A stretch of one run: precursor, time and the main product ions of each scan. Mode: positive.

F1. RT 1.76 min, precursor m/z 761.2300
M/Z | I(rel)
150.055 | 9
166.050 | 4
178.050 | 100
179.053 | 10
194.045 | 4
196.060 | 39
197.064 | 4
208.060 | 37
224.055 | 37
225.059 | 5
226.071 | 11
242.066 | 10

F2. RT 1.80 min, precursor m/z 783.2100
M/Z | I(rel)
178.050 | 11
185.045 | 17
218.043 | 6
231.047 | 7
248.057 | 4
264.048 | 13
266.987 | 3
267.994 | 4
380.095 | 69
381.098 | 13
410.105 | 17
411.119 | 5
426.100 | 100
427.104 | 21

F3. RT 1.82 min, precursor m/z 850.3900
M/Z | I(rel)
98.097 | 5
112.112 | 3
155.118 | 9
214.191 | 3
229.202 | 7
251.070 | 7
265.086 | 16
450.239 | 4
464.255 | 6
493.213 | 4
493.281 | 100
494.284 | 34
495.286 | 4

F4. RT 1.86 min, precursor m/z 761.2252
M/Z | I(rel)
150.055 | 9
166.050 | 4
178.050 | 100
179.053 | 10
194.045 | 7
196.060 | 42
197.064 | 5
208.060 | 42
209.064 | 4
224.055 | 28
225.058 | 3
226.071 | 14
242.066 | 7

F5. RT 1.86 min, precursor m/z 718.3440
M/Z | I(rel)
98.097 | 5
155.118 | 10
178.050 | 16
179.053 | 8
180.055 | 3
196.064 | 4
229.202 | 5
251.070 | 7
265.086 | 17
450.238 | 5
464.255 | 5
493.281 | 100
494.284 | 37
495.286 | 4

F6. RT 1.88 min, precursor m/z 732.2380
M/Z | I(rel)
150.055 | 8
166.050 | 6
178.050 | 100
179.053 | 13
194.045 | 8
196.060 | 43
197.064 | 6

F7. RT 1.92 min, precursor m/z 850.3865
M/Z | I(rel)
98.097 | 4
155.118 | 7
214.191 | 4
229.202 | 5
251.070 | 5
265.086 | 13
450.238 | 3
464.255 | 6
493.281 | 100
494.284 | 37
495.287 | 4

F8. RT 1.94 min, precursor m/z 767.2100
M/Z | I(rel)
178.050 | 9
185.042 | 8
218.042 | 6
248.053 | 19
380.095 | 52
381.098 | 15
410.106 | 100
411.029 | 4
411.119 | 24

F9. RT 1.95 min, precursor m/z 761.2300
M/Z | I(rel)
150.055 | 9
166.050 | 4
178.050 | 100
179.053 | 10
180.066 | 4
194.045 | 3
196.060 | 36
197.064 | 4
208.060 | 59
209.064 | 5
224.055 | 16
226.071 | 19
242.066 | 4

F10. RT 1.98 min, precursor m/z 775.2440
M/Z | I(rel)
178.050 | 14
180.065 | 10
196.060 | 4
208.060 | 100
209.064 | 12
226.071 | 19

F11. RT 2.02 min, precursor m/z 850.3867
M/Z | I(rel)
98.097 | 5
100.076 | 3
155.118 | 9
214.191 | 4
229.202 | 6
251.070 | 7
265.086 | 14
464.255 | 4
493.212 | 4
493.281 | 100
494.284 | 37
495.287 | 4

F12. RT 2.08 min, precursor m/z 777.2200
M/Z | I(rel)
123.044 | 5
153.054 | 6
166.050 | 80
167.053 | 8
178.050 | 17
181.037 | 14
194.045 | 92
195.048 | 10
196.060 | 68
197.064 | 6
212.055 | 36
224.055 | 100
225.059 | 12
242.066 | 28

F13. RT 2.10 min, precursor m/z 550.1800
M/Z | I(rel)
123.044 | 4
138.055 | 3
166.050 | 100
167.053 | 10
194.045 | 17
195.050 | 3
208.060 | 4
226.071 | 4

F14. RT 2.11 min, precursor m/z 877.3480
M/Z | I(rel)
98.097 | 4
155.118 | 8
214.191 | 3
229.202 | 6
251.070 | 6
265.086 | 17
266.089 | 3
450.239 | 4
464.254 | 5
493.281 | 100
494.284 | 36
495.287 | 4

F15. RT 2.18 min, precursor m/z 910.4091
M/Z | I(rel)
98.097 | 4
155.118 | 8
214.191 | 3
229.202 | 6
251.070 | 5
265.086 | 15
450.238 | 3
464.254 | 6
493.281 | 100
494.284 | 35
495.287 | 4

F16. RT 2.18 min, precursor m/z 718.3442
M/Z | I(rel)
98.097 | 5
119.051 | 4
155.118 | 9
196.061 | 4
214.192 | 3
229.202 | 6
251.070 | 5
265.086 | 16
266.094 | 3
450.240 | 5
464.255 | 7
493.281 | 100
494.284 | 39
495.290 | 4

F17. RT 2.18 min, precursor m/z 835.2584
M/Z | I(rel)
137.047 | 6
153.055 | 9
181.037 | 16
196.060 | 100
197.064 | 10
224.055 | 23
225.062 | 10
238.071 | 5
256.081 | 7
493.282 | 4

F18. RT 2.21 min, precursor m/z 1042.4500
M/Z | I(rel)
98.098 | 4
155.120 | 8
166.052 | 4
229.207 | 5
251.075 | 5
265.091 | 13
450.239 | 4
464.254 | 5
493.281 | 100
494.284 | 34

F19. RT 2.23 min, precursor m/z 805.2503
M/Z | I(rel)
123.044 | 4
137.047 | 5
153.055 | 6
166.050 | 100
167.053 | 9
181.037 | 12
194.045 | 24
195.051 | 4
196.060 | 70
197.064 | 7
224.055 | 17
225.062 | 7
226.071 | 9
256.081 | 5

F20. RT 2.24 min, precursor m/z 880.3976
M/Z | I(rel)
98.097 | 5
155.118 | 10
214.191 | 4
229.202 | 7
251.070 | 7
265.086 | 18
266.089 | 3
450.238 | 4
464.254 | 6
493.281 | 100
494.284 | 36
495.287 | 4

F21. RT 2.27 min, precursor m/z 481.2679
M/Z | I(rel)
93.035 | 3
106.043 | 2
121.065 | 3
149.060 | 10
150.063 | 3
152.073 | 3
153.093 | 3
177.055 | 9
178.058 | 3
181.086 | 7
182.090 | 2
209.081 | 25
210.084 | 10
481.262 | 100

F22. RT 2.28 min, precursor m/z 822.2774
M/Z | I(rel)
137.047 | 3
153.055 | 7
166.050 | 33
181.037 | 14
194.045 | 11
196.060 | 100
197.064 | 10
224.055 | 37
225.062 | 11
226.071 | 7
238.071 | 3
256.081 | 25

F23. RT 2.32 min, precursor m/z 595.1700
M/Z | I(rel)
166.050 | 86
196.060 | 26
325.070 | 49
337.070 | 27
355.081 | 68
367.081 | 49
379.081 | 59
409.092 | 100
421.092 | 76
439.102 | 87
457.113 | 73
458.116 | 25
511.123 | 30
541.135 | 47

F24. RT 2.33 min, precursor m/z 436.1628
M/Z | I(rel)
137.047 | 8
153.055 | 10
181.037 | 17
196.060 | 100
197.064 | 24
198.065 | 4
224.055 | 19
225.062 | 11
256.081 | 3

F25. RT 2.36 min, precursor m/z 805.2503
M/Z | I(rel)
123.044 | 4
137.047 | 4
153.055 | 6
166.050 | 100
167.053 | 9
181.037 | 11
194.045 | 24
195.051 | 4
196.060 | 73
197.064 | 8
224.055 | 18
225.062 | 7
226.071 | 9
256.081 | 5

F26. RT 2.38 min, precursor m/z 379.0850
M/Z | I(rel)
83.011 | 22
95.012 | 50
96.019 | 50
97.026 | 61
113.021 | 50
114.030 | 13
125.021 | 32
127.037 | 36
128.045 | 16
139.038 | 13
141.054 | 56
157.047 | 42
169.047 | 100
186.052 | 13

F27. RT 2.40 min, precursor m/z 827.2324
M/Z | I(rel)
113.021 | 15
128.045 | 14
141.052 | 14
157.047 | 17
169.047 | 25
185.042 | 32
186.050 | 14
230.042 | 14
231.047 | 29
246.037 | 26
379.087 | 38
409.098 | 100
410.103 | 31
440.116 | 28

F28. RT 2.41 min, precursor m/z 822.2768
M/Z | I(rel)
137.047 | 4
153.055 | 7
166.050 | 32
167.053 | 3
181.037 | 13
194.045 | 10
196.060 | 100
197.064 | 10
224.055 | 37
225.062 | 11
226.071 | 7
256.081 | 24
257.085 | 3

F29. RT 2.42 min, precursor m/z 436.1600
M/Z | I(rel)
137.047 | 7
153.055 | 9
181.037 | 17
182.040 | 4
196.060 | 100
197.064 | 26
198.065 | 4
224.055 | 18
225.061 | 11
256.081 | 3

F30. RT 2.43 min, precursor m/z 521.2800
M/Z | I(rel)
119.049 | 27
120.058 | 17
155.118 | 36
157.133 | 6
229.202 | 11
239.186 | 24
257.197 | 32
258.200 | 5
265.086 | 97
266.089 | 20
419.197 | 7
493.280 | 7
504.249 | 8
521.276 | 100

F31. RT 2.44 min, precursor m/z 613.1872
M/Z | I(rel)
95.050 | 3
123.044 | 4
166.050 | 100
167.053 | 8
194.045 | 19
195.051 | 3
226.071 | 4

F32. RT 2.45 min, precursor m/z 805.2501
M/Z | I(rel)
123.044 | 4
137.047 | 4
153.055 | 5
166.050 | 100
167.053 | 9
181.037 | 10
194.045 | 28
195.050 | 5
196.060 | 72
197.064 | 8
224.055 | 21
225.062 | 8
226.071 | 11
256.081 | 6

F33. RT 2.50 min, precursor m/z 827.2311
M/Z | I(rel)
95.011 | 13
96.019 | 13
113.021 | 16
125.023 | 13
157.047 | 16
166.050 | 16
169.049 | 23
185.042 | 31
231.051 | 31
246.041 | 29
379.088 | 39
409.098 | 100
410.103 | 29
440.116 | 30

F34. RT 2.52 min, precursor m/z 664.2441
M/Z | I(rel)
177.055 | 21
234.090 | 6
234.112 | 100
235.116 | 16
602.223 | 10
603.227 | 4

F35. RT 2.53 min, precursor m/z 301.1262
M/Z | I(rel)
123.119 | 2
151.039 | 6
161.062 | 2
166.053 | 2
221.120 | 3
229.084 | 2
229.105 | 45
230.112 | 4
267.125 | 2
301.126 | 100

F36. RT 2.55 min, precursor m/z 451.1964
M/Z | I(rel)
85.030 | 3
155.073 | 5
167.073 | 5
185.042 | 6
203.052 | 16
213.131 | 3
239.028 | 3
254.048 | 14
271.135 | 3
289.110 | 3
289.146 | 14
291.125 | 4
415.067 | 3
451.194 | 100

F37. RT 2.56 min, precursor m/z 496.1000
M/Z | I(rel)
127.000 | 97
141.052 | 40
169.011 | 77
169.047 | 79
183.029 | 23
227.052 | 53
243.052 | 28
255.052 | 34
271.043 | 49
272.054 | 21
288.086 | 53
316.081 | 32
465.088 | 100
466.092 | 35

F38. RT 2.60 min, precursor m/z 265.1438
M/Z | I(rel)
107.086 | 100
141.055 | 35
145.101 | 29
151.114 | 32
159.117 | 28
175.112 | 31
196.064 | 36
201.091 | 37
201.131 | 36
203.110 | 29
219.138 | 33
229.122 | 36
247.133 | 58
265.148 | 73

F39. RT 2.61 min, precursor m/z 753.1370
M/Z | I(rel)
85.030 | 12
127.041 | 7
145.050 | 4
166.051 | 6
207.067 | 7
227.109 | 6
380.813 | 4
429.046 | 14
431.046 | 5
517.155 | 18
573.093 | 6
591.090 | 40
592.104 | 7
753.143 | 100

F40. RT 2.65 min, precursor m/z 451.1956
M/Z | I(rel)
85.030 | 8
127.041 | 7
155.071 | 10
185.042 | 22
203.056 | 6
254.048 | 11
271.130 | 10
289.111 | 8
289.146 | 59
290.149 | 14
291.125 | 19
291.161 | 20
298.207 | 6
451.194 | 100

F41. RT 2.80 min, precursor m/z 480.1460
M/Z | I(rel)
85.029 | 4
209.081 | 9
257.068 | 6
272.092 | 100
273.095 | 20
300.086 | 47
301.090 | 8
318.097 | 8

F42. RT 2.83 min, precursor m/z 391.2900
M/Z | I(rel)
85.030 | 5
109.030 | 4
127.039 | 4
135.119 | 5
149.023 | 100
150.027 | 10
159.080 | 6
167.034 | 10
195.141 | 5
213.129 | 4
229.122 | 14
231.142 | 23
249.149 | 5
375.180 | 5

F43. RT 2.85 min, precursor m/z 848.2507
M/Z | I(rel)
95.051 | 4
109.030 | 4
127.039 | 6
149.049 | 4
165.044 | 4
166.050 | 100
167.054 | 9
175.042 | 8
194.045 | 37
195.053 | 6
196.063 | 4
207.065 | 28
208.064 | 20
226.071 | 29

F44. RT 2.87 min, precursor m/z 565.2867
M/Z | I(rel)
163.039 | 14
166.050 | 20
177.055 | 12
181.049 | 16
207.068 | 17
331.209 | 37
332.211 | 9
403.059 | 33
403.230 | 53
404.063 | 10
404.234 | 14
493.261 | 31
494.267 | 10
565.284 | 100

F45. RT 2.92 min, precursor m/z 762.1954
M/Z | I(rel)
177.057 | 4
207.069 | 6
227.111 | 5
357.054 | 10
385.049 | 10
403.059 | 100
404.063 | 22
405.059 | 6
421.070 | 44
422.081 | 14
529.103 | 4

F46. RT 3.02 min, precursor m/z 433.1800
M/Z | I(rel)
83.051 | 9
111.045 | 15
155.070 | 100
156.076 | 9
166.050 | 82
173.081 | 21
181.039 | 10
194.045 | 17
196.060 | 74
217.110 | 13
224.055 | 16
271.102 | 8
271.130 | 58
272.138 | 13

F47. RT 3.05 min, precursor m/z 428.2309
M/Z | I(rel)
125.097 | 4
159.117 | 4
185.135 | 3
203.143 | 6
231.138 | 13
233.157 | 4
249.113 | 3
249.148 | 100
250.152 | 22
267.162 | 4
428.235 | 4

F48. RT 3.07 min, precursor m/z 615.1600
M/Z | I(rel)
127.039 | 10
147.046 | 5
175.039 | 30
207.065 | 100
208.068 | 12
227.107 | 7
229.047 | 38
229.123 | 7
230.054 | 5
351.114 | 6
369.124 | 6
391.052 | 5
391.100 | 99
392.104 | 23

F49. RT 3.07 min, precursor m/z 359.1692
M/Z | I(rel)
83.087 | 2
102.093 | 2
123.118 | 2
137.062 | 9
178.052 | 6
215.125 | 13
287.146 | 74
288.150 | 11
301.119 | 13
359.168 | 100

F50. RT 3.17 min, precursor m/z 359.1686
M/Z | I(rel)
85.030 | 2
95.087 | 2
97.030 | 2
107.087 | 2
178.051 | 3
187.150 | 2
202.109 | 3
215.125 | 14
256.229 | 2
287.146 | 65
288.155 | 13
311.148 | 3
343.122 | 2
359.167 | 100

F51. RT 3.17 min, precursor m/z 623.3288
M/Z | I(rel)
85.030 | 4
127.041 | 5
151.040 | 2
187.151 | 4
207.068 | 4
215.146 | 5
231.140 | 2
389.250 | 34
390.263 | 7
461.272 | 41
462.273 | 9
551.303 | 46
552.307 | 11
623.326 | 100

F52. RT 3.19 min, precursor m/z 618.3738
M/Z | I(rel)
85.030 | 6
103.077 | 12
117.093 | 12
127.041 | 7
131.070 | 100
132.076 | 6
166.052 | 6
175.135 | 6
189.115 | 7
207.068 | 8
227.110 | 6
231.141 | 6
245.121 | 15
439.299 | 6

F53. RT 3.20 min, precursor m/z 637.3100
M/Z | I(rel)
127.041 | 12
161.060 | 34
177.055 | 20
193.086 | 19
207.068 | 23
229.124 | 11
331.209 | 38
403.230 | 59
404.235 | 20
445.246 | 9
475.251 | 100
476.255 | 31
565.286 | 22
637.305 | 100

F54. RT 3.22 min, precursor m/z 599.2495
M/Z | I(rel)
105.071 | 18
127.040 | 7
133.065 | 24
161.060 | 100
162.065 | 13
167.070 | 22
177.057 | 9
193.086 | 50
194.092 | 8
207.068 | 10
213.127 | 13
227.107 | 26
245.117 | 29
263.128 | 14

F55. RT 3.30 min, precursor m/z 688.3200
M/Z | I(rel)
113.096 | 6
177.055 | 18
213.127 | 3
234.112 | 100
235.116 | 18
608.286 | 3
626.295 | 7

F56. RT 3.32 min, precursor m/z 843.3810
M/Z | I(rel)
185.042 | 15
271.131 | 6
433.126 | 4
433.183 | 100
434.186 | 25
435.200 | 4

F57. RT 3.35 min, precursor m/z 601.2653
M/Z | I(rel)
105.034 | 9
167.070 | 19
177.055 | 13
185.133 | 9
211.112 | 35
212.115 | 9
213.127 | 100
214.134 | 18
215.144 | 9
229.122 | 14
231.138 | 8
357.170 | 9
439.211 | 12
601.268 | 9

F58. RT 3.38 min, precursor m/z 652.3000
M/Z | I(rel)
151.041 | 10
167.073 | 19
177.055 | 23
193.089 | 14
207.065 | 22
209.084 | 12
211.112 | 64
213.127 | 32
227.095 | 14
229.122 | 100
230.126 | 19
231.138 | 46
373.171 | 13
375.187 | 10

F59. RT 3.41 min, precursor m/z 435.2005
M/Z | I(rel)
81.071 | 7
85.030 | 5
123.118 | 6
149.025 | 38
155.072 | 19
181.038 | 6
185.042 | 25
196.061 | 58
202.110 | 6
224.059 | 15
273.146 | 35
275.126 | 36
417.233 | 5
435.207 | 100

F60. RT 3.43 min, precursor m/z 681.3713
M/Z | I(rel)
85.030 | 3
109.030 | 3
127.040 | 3
175.040 | 2
207.068 | 10
213.129 | 2
231.141 | 6
447.292 | 22
448.304 | 3
519.312 | 20
520.324 | 3
609.347 | 45
610.349 | 19
681.368 | 100

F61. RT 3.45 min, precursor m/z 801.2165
M/Z | I(rel)
85.030 | 3
109.030 | 4
127.040 | 4
177.058 | 12
207.067 | 6
213.128 | 21
229.125 | 4
231.142 | 10
268.085 | 4
343.079 | 27
408.132 | 5
537.148 | 12
555.158 | 6
801.218 | 100

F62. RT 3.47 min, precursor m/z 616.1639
M/Z | I(rel)
166.052 | 15
190.060 | 20
202.060 | 44
207.068 | 13
246.050 | 100
247.056 | 26
289.068 | 61
303.084 | 21
304.092 | 21
375.104 | 34
391.100 | 47
392.112 | 18
585.146 | 40
586.148 | 16

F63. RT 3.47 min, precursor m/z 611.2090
M/Z | I(rel)
119.049 | 4
147.044 | 5
175.039 | 29
176.042 | 3
207.065 | 100
208.069 | 15
351.107 | 6
369.118 | 5

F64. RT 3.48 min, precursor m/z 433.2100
M/Z | I(rel)
83.051 | 7
111.046 | 13
127.041 | 9
129.057 | 6
155.070 | 100
156.076 | 8
166.050 | 20
173.081 | 17
185.045 | 7
196.060 | 23
217.107 | 13
273.145 | 13
389.187 | 7
433.209 | 38

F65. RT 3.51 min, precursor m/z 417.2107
M/Z | I(rel)
81.071 | 3
167.073 | 6
177.057 | 5
196.063 | 5
273.167 | 38
274.175 | 4
345.148 | 5
345.188 | 88
346.191 | 16
417.209 | 100

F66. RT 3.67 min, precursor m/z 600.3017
M/Z | I(rel)
76.022 | 29
85.029 | 7
105.071 | 12
147.044 | 34
162.022 | 54
167.072 | 7
177.057 | 12
179.049 | 100
213.131 | 20
233.062 | 20
245.119 | 9
257.194 | 15
275.205 | 32
308.097 | 26

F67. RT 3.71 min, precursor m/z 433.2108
M/Z | I(rel)
83.051 | 6
111.044 | 13
127.041 | 6
129.056 | 5
155.070 | 100
156.076 | 9
166.050 | 11
173.081 | 22
196.061 | 10
217.107 | 15
289.050 | 4
361.111 | 6
389.187 | 8
433.209 | 28

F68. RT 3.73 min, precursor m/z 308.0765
M/Z | I(rel)
85.030 | 3
103.041 | 4
115.041 | 5
127.041 | 4
138.056 | 3
140.071 | 74
141.018 | 100
141.074 | 7
142.024 | 7
150.055 | 5
194.047 | 5
290.066 | 6
308.076 | 13

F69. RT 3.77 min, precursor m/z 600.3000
M/Z | I(rel)
76.022 | 40
89.061 | 12
116.018 | 10
144.013 | 10
147.046 | 11
162.022 | 58
177.057 | 11
179.049 | 100
233.063 | 17
275.201 | 43
276.205 | 13
277.221 | 10
293.211 | 17
308.091 | 27

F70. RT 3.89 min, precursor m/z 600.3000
M/Z | I(rel)
81.071 | 7
107.087 | 7
168.084 | 9
213.131 | 8
242.125 | 8
270.103 | 10
275.202 | 8
282.152 | 25
350.214 | 15
368.232 | 8
384.171 | 20
385.178 | 10
453.242 | 100
454.244 | 33

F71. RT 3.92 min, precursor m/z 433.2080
M/Z | I(rel)
83.051 | 6
111.046 | 15
127.077 | 6
155.070 | 100
156.074 | 11
166.052 | 7
173.083 | 19
196.064 | 7
217.107 | 17
389.180 | 11
433.207 | 39

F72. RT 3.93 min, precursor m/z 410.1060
M/Z | I(rel)
81.071 | 30
113.022 | 20
123.118 | 16
125.022 | 16
141.054 | 16
169.050 | 56
185.045 | 45
213.131 | 52
229.125 | 17
231.141 | 21
319.199 | 38
337.211 | 47
379.094 | 100
380.098 | 43

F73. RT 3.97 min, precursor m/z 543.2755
M/Z | I(rel)
81.071 | 31
95.087 | 22
107.087 | 24
119.087 | 19
121.103 | 19
133.103 | 18
147.119 | 28
159.119 | 19
275.201 | 100
276.208 | 20
293.216 | 22
396.221 | 53
414.230 | 31
543.273 | 30

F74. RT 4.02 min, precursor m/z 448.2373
M/Z | I(rel)
84.960 | 25
117.071 | 9
119.086 | 16
133.067 | 7
135.080 | 13
155.070 | 31
227.128 | 18
245.142 | 8
407.210 | 36
415.240 | 8
425.221 | 100
426.224 | 31
433.208 | 28
443.234 | 17

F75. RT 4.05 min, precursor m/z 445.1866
M/Z | I(rel)
83.050 | 6
85.030 | 6
91.055 | 3
107.087 | 7
111.046 | 7
119.086 | 100
120.089 | 12
129.055 | 4
133.065 | 62
135.082 | 8
147.045 | 3
147.067 | 6
149.060 | 15
177.055 | 10

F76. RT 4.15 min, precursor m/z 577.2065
M/Z | I(rel)
107.051 | 7
117.035 | 10
137.062 | 9
145.028 | 43
146.033 | 3
147.046 | 10
167.071 | 14
177.055 | 100
178.060 | 14
231.105 | 7
351.127 | 7
368.130 | 3
383.149 | 35
384.160 | 9

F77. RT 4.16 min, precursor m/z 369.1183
M/Z | I(rel)
119.051 | 7
127.041 | 5
147.046 | 19
175.039 | 40
176.045 | 6
207.065 | 100
208.069 | 13

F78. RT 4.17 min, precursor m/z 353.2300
M/Z | I(rel)
81.071 | 5
95.051 | 2
95.087 | 4
109.102 | 4
121.102 | 3
123.118 | 5
147.046 | 12
169.043 | 4
202.110 | 4
293.176 | 2
308.904 | 8
335.223 | 4
353.230 | 100

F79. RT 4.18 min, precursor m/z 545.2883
M/Z | I(rel)
81.071 | 9
93.071 | 9
95.087 | 12
121.103 | 10
137.098 | 8
147.044 | 100
167.073 | 9
259.210 | 8
277.216 | 42
278.223 | 10
295.227 | 25
383.149 | 49
398.238 | 14
416.254 | 11

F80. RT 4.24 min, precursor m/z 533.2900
M/Z | I(rel)
147.044 | 23
167.073 | 10
177.057 | 2
184.075 | 4
211.115 | 4
219.782 | 3
245.087 | 2
389.204 | 5
389.250 | 79
390.254 | 20
461.272 | 76
462.275 | 19
533.293 | 100

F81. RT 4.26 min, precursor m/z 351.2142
M/Z | I(rel)
81.071 | 2
123.118 | 2
191.073 | 1
202.110 | 2
261.095 | 1
273.093 | 1
289.089 | 2
290.097 | 1
291.105 | 3
319.096 | 9
320.107 | 5
321.111 | 6
335.219 | 7
351.214 | 100

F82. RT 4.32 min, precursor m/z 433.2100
M/Z | I(rel)
83.051 | 8
111.044 | 18
127.077 | 5
155.070 | 100
156.076 | 8
173.081 | 22
217.107 | 18
227.131 | 10
229.147 | 8
245.142 | 7
365.276 | 16
389.189 | 8
399.246 | 7
433.207 | 37

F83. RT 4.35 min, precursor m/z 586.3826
M/Z | I(rel)
81.071 | 4
103.077 | 15
117.092 | 7
123.118 | 13
131.070 | 100
132.075 | 6
147.045 | 5
202.109 | 5
211.114 | 4
216.123 | 19
217.129 | 4
325.228 | 4
371.224 | 12
372.227 | 4

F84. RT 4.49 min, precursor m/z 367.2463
M/Z | I(rel)
81.071 | 3
95.087 | 2
119.050 | 2
121.103 | 2
123.118 | 2
147.046 | 2
150.079 | 4
175.039 | 15
202.109 | 2
207.065 | 31
261.093 | 2
335.098 | 7
336.101 | 2
367.245 | 100

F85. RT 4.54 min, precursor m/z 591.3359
M/Z | I(rel)
81.071 | 2
95.087 | 2
147.046 | 8
177.056 | 6
181.050 | 2
227.131 | 2
381.141 | 3
383.380 | 2
447.292 | 45
448.296 | 15
519.314 | 46
520.328 | 13
591.335 | 100

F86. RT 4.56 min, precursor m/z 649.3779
M/Z | I(rel)
505.335 | 56
506.339 | 16
577.356 | 51
578.361 | 25
649.377 | 100

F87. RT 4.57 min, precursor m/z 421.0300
M/Z | I(rel)
81.071 | 2
140.026 | 7
152.109 | 1
156.023 | 2
229.079 | 4
253.057 | 5
257.074 | 1
258.082 | 1
265.057 | 6
277.056 | 1
281.039 | 3
293.053 | 5
403.023 | 1
421.026 | 100

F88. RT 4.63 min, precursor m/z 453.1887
M/Z | I(rel)
319.116 | 2
453.188 | 100

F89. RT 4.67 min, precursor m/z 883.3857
M/Z | I(rel)
81.951 | 3
147.045 | 10
168.805 | 3
177.056 | 6
303.146 | 4
308.215 | 4
343.086 | 5
453.188 | 100
454.191 | 29
595.843 | 4

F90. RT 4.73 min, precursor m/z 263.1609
M/Z | I(rel)
86.061 | 4
87.046 | 17
95.087 | 5
123.081 | 4
133.103 | 4
158.081 | 100
159.086 | 12
172.097 | 18
205.125 | 4
219.094 | 5
235.089 | 5
237.129 | 6
247.173 | 9
263.162 | 25

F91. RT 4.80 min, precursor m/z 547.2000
M/Z | I(rel)
107.051 | 10
119.049 | 9
133.067 | 7
147.044 | 100
148.048 | 14
161.060 | 15
167.070 | 12
191.073 | 7
207.068 | 6
351.129 | 5
383.156 | 18
515.172 | 10
516.185 | 5

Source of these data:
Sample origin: Zea mays
Instrument: Q-Exactive
Method: Q-Exactive LC-MS/MS
Health: infected
Dataset: 3D-Maize I
